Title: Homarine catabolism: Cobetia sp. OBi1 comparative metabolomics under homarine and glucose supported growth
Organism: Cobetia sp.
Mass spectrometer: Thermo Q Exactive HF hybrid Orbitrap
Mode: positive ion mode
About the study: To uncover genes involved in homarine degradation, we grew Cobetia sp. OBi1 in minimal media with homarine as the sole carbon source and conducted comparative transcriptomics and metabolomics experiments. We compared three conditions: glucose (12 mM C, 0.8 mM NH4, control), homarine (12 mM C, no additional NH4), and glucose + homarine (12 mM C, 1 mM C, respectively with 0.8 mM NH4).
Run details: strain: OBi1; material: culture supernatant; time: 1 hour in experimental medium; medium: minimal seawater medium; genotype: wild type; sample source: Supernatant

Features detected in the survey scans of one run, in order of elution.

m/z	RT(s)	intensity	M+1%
178.058	912	2.0e4	-
75.101	914	1.4e5	-
198.009	914	1.8e4	-
70.066	920	8.5e4	-
101.072	922	9.5e4	-
75.101	926	1.4e5	-
73.077	928	1.2e5	-
399.892	928	1.8e4	-
85.052	929	4.9e4	-
123.056	929	4.8e4	-
107.061	929	4.6e4	-
119.082	929	3.7e4	-
144.081	929	3.5e4	-
126.078	929	2.6e4	-
148.112	929	2.3e4	-
122.061	929	2.2e4	-
244.934	929	1.9e4	-
75.094	929	1.8e4	-
101.080	929	1.7e4	-
99.092	929	1.7e4	-
130.159	930	1.6e5	-
84.064	930	1.6e5	-
96.056	930	9.2e4	-
120.056	930	6.4e4	-
86.097	930	2.9e4	-
113.046	930	2.9e4	-
129.103	930	2.5e4	-
336.327	930	2.1e4	-
135.067	930	1.9e4	-
156.139	930	1.8e4	-
125.038	931	1.3e5	-
104.108	931	2.4e4	-
216.095	931	2.2e4	-
85.040	931	1.9e4	-
71.050	932	2.0e4	-
115.051	932	1.8e4	-
106.087	933	8.5e4	-
182.024	933	2.0e4	-
246.243	934	1.9e4	-
95.050	935	6.7e4	-
138.055	937	1.1e5	-
86.061	937	9.9e4	-
124.042	937	9.5e4	-
108.056	938	2.1e4	-
422.870	938	1.8e4	-
400.888	940	4.8e4	-
130.159	944	1.5e5	-
113.108	944	1.4e5	-
84.064	944	1.2e5	-
137.071	946	1.9e4	-
124.042	947	1.0e5	-
95.045	947	1.9e4	-
86.061	948	9.3e4	-
76.076	948	2.3e4	-
140.986	950	2.0e4	-
119.061	950	1.9e4	-
286.249	952	3.0e4	-
130.098	952	1.8e4	-
84.064	954	1.4e5	-
125.038	956	1.3e5	-
102.092	956	1.0e5	-
62.983	958	1.4e5	-
100.076	959	1.6e5	7
84.064	960	1.4e5	-
113.108	962	1.3e5	-
124.042	964	1.0e5	-
73.077	969	1.4e5	-
111.092	969	1.3e5	-
143.082	969	1.3e5	-
101.072	969	1.1e5	-
74.061	969	1.0e5	-
158.986	969	6.4e4	-
117.114	969	4.1e4	-
180.110	969	3.5e4	-
100.051	969	2.2e4	-
128.107	969	2.0e4	-
128.082	969	1.7e4	-
62.983	973	1.5e5	-
125.038	973	1.3e5	-
402.884	976	2.0e4	-
75.101	977	1.3e5	-
536.166	978	2.0e4	-
113.108	979	1.5e5	-
101.072	979	1.0e5	-
211.170	983	1.7e4	-
72.082	984	1.5e5	-
115.123	984	9.7e4	-
131.082	984	1.9e4	-
74.061	985	1.0e5	-
196.013	985	2.5e4	-
83.086	985	2.0e4	-
61.062	986	2.8e4	-
62.983	988	1.4e5	-
227.212	989	1.9e4	-
100.076	990	1.6e5	-
113.108	990	1.5e5	-
101.116	990	2.9e4	-
216.096	990	2.5e4	-
347.980	990	2.2e4	-
208.935	991	9.7e4	-
